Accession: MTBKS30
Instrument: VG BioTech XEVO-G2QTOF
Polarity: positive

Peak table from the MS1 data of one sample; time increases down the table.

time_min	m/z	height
2.57	483.175	4.8e2
2.57	248.090	4.6e2
2.57	338.150	3.3e2
2.57	159.066	2.9e2
2.57	263.102	2.2e2
2.57	380.111	1.8e2
2.57	113.965	1.4e2
2.58	402.666	9.2e2
2.58	454.642	4.3e2
2.58	204.032	4.2e2
2.58	199.069	1.9e2
2.58	305.155	1.9e2
2.58	288.133	1.8e2
2.58	461.666	1.7e2
2.58	155.035	1.6e2
2.58	583.284	3.0e2
2.58	348.156	2.5e2
2.58	133.060	2.1e2
2.58	660.241	2.0e2
2.58	171.991	1.9e2
2.58	515.253	1.7e2
2.58	131.068	1.5e2
2.58	171.099	1.3e2
2.59	268.781	6.8e2
2.59	252.144	5.3e2
2.59	153.051	3.3e2
2.59	348.150	2.9e2
2.59	660.177	1.8e2
2.59	318.182	1.7e2
2.60	454.650	5.1e2
2.60	202.949	2.1e2
2.60	186.957	2.1e2
2.60	483.678	1.8e2
2.60	287.799	1.8e2
2.60	453.641	1.7e2
2.60	112.018	1.5e2
2.60	387.138	3.9e2
2.60	138.056	2.7e2
2.60	153.057	2.3e2
2.60	182.988	2.1e2
2.60	292.212	2.0e2
2.60	419.153	1.8e2
2.60	244.128	1.6e2
2.61	367.673	8.5e2
2.61	308.192	4.7e2
2.61	403.163	4.2e2
2.61	338.144	3.4e2
2.61	111.019	3.2e2
2.61	387.147	2.0e2
2.61	196.096	2.8e2
2.61	487.266	1.5e2
2.62	115.075	5.7e2
2.62	288.168	5.5e2
2.62	130.967	4.7e2
2.62	128.950	2.8e2
2.62	521.226	2.2e2
2.62	603.221	5.9e2
2.62	267.170	5.8e2
2.62	141.958	3.2e2
2.62	323.210	3.0e2
2.62	599.277	2.5e2
2.62	484.178	2.0e2
2.62	171.995	1.5e2
2.65	334.174	8.8e2
2.65	487.251	2.1e2
2.65	169.979	2.0e2
2.65	166.088	1.6e2
2.65	424.677	1.3e2
2.66	179.034	6.7e2
2.66	350.171	4.6e2
2.66	601.206	3.2e2
2.66	469.148	2.3e2
2.66	403.159	2.2e2
2.66	230.159	1.5e2
2.68	374.219	9.1e2
2.68	353.087	7.8e2
2.68	369.182	6.6e2
2.68	151.074	5.4e2
2.68	461.193	3.1e2
2.68	390.177	2.4e2
2.68	288.016	2.4e2
2.68	511.195	2.0e2
2.68	453.634	1.8e2
2.70	339.190	5.7e2
2.70	145.029	5.2e2
2.70	357.115	3.0e2
2.70	601.197	2.5e2
2.70	307.081	2.5e2
2.71	358.205	7.2e2
2.71	359.173	3.2e2
2.71	157.050	1.7e2
2.71	631.202	1.4e2
2.73	325.093	5.7e2
2.73	250.132	5.4e2
2.73	359.677	5.1e2
2.73	364.129	3.5e2
2.73	599.271	3.5e2
2.73	195.067	2.7e2
2.73	573.190	1.9e2
2.73	116.072	1.6e2
